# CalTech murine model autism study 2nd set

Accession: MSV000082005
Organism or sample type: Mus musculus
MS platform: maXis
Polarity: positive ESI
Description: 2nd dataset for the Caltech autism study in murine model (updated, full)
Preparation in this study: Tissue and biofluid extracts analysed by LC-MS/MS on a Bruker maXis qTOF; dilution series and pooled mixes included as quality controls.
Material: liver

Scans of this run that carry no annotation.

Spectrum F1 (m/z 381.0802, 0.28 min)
strong (>30%): 203.053 381.081
weak (<5%): 201.934 202.069 204.061 221.067

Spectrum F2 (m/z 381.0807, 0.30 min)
strong (>30%): 381.081
medium (5-30%): 137.047 203.053
weak (<5%): 112.047 144.099 156.066 167.056 172.060 174.019 182.097 187.059 188.098 189.018 189.036 204.043 233.033 233.160 234.043 244.091 252.093 269.095 270.064 273.086 291.119 291.156 296.112 297.137 307.087 326.145 334.060 344.133 354.229 367.406 379.119 379.177 379.209

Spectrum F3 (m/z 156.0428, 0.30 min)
strong (>30%): 156.043
medium (5-30%): 93.042 110.069 111.052 111.081 112.052 143.069 143.096

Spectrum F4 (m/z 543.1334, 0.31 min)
strong (>30%): 543.135
medium (5-30%): 365.107
weak (<5%): 118.088 126.022 128.016 143.030 147.108 172.096 184.071 185.094 201.052 201.128 203.045 206.056 216.126 227.041 228.143 234.095 262.131 277.058 323.229 337.183 345.105 363.002 366.097 367.113 419.048 458.212 503.487 524.132 525.523 527.216 534.391 541.171

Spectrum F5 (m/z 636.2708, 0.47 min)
strong (>30%): 132.102
medium (5-30%): 86.096 163.059 276.146 294.156 325.116 326.115 636.275
weak (<5%): 130.034 130.050 133.106 137.049 145.047 147.079 148.066 159.026 160.057 230.141 231.046 248.148 291.066 292.076 294.095 296.160 306.948 342.142 366.109 435.221 470.885 487.163 618.219 633.294

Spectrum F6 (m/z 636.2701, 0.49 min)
strong (>30%): 132.102
medium (5-30%): 86.095 130.048 133.105 137.047 145.050 294.156 325.113 636.273
weak (<5%): 85.028 136.059 141.051 163.058 176.134 177.030 182.036 184.063 196.947 212.070 245.085 260.064 267.093 273.111 276.105 276.148 291.080 295.154 296.159 307.062 326.053 354.099 355.073 434.116 456.215 634.207 634.284

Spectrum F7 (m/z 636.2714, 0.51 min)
strong (>30%): 132.103
medium (5-30%): 86.095 127.040 133.105 137.044 145.051 163.064 230.139 258.133 274.095 276.143 294.156 325.110 636.276
weak (<5%): 85.029 86.076 130.088 132.013 134.025 158.976 231.044 243.053 247.028 269.093 276.091 276.116 277.155 301.155 307.087 371.124 395.048 436.112 572.184 588.677 613.145 633.230

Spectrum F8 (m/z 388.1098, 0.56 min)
strong (>30%): 130.049 142.034 182.084 370.100 371.098 379.107 388.107
medium (5-30%): 81.034 97.027 111.049 113.035 119.049 132.102 137.047 138.058 142.055 153.038 162.006 162.081 202.034 232.033 238.026 253.079 257.080 261.029 282.074 292.135 316.073 320.993 346.087 347.091 353.107 355.075 380.100 386.112 386.152

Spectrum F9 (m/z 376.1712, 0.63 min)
strong (>30%): 132.103
medium (5-30%): 86.096 133.105 166.087
weak (<5%): 113.035 120.081 130.047 219.019

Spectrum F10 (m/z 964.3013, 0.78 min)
strong (>30%): 145.049 163.060 325.114 613.158
medium (5-30%): 127.040 177.034 179.048 231.044 233.041 257.075 294.155 325.071 326.119 355.075 356.075 409.086 484.119 485.116 487.160 538.130 614.160 615.159 616.149 649.217 811.272 922.006 964.295
weak (<5%): 85.027 211.024 235.019 288.067 466.111 595.153 613.080 651.112 812.277

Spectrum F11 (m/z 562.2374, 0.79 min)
strong (>30%): 276.145 294.156
medium (5-30%): 132.102 137.046 212.127 230.141 248.153 258.135 277.148 291.071 295.156 296.160 307.081
weak (<5%): 77.878 130.036 144.105 146.053 161.066 220.082 223.122 231.147 259.139 278.147 379.105 388.119 484.107

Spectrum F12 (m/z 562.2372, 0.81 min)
strong (>30%): 276.144 294.156
medium (5-30%): 132.102 137.044 161.070 230.143 258.133 277.146 295.158
weak (<5%): 127.038 159.029 210.116 212.130 231.141 248.157 379.113
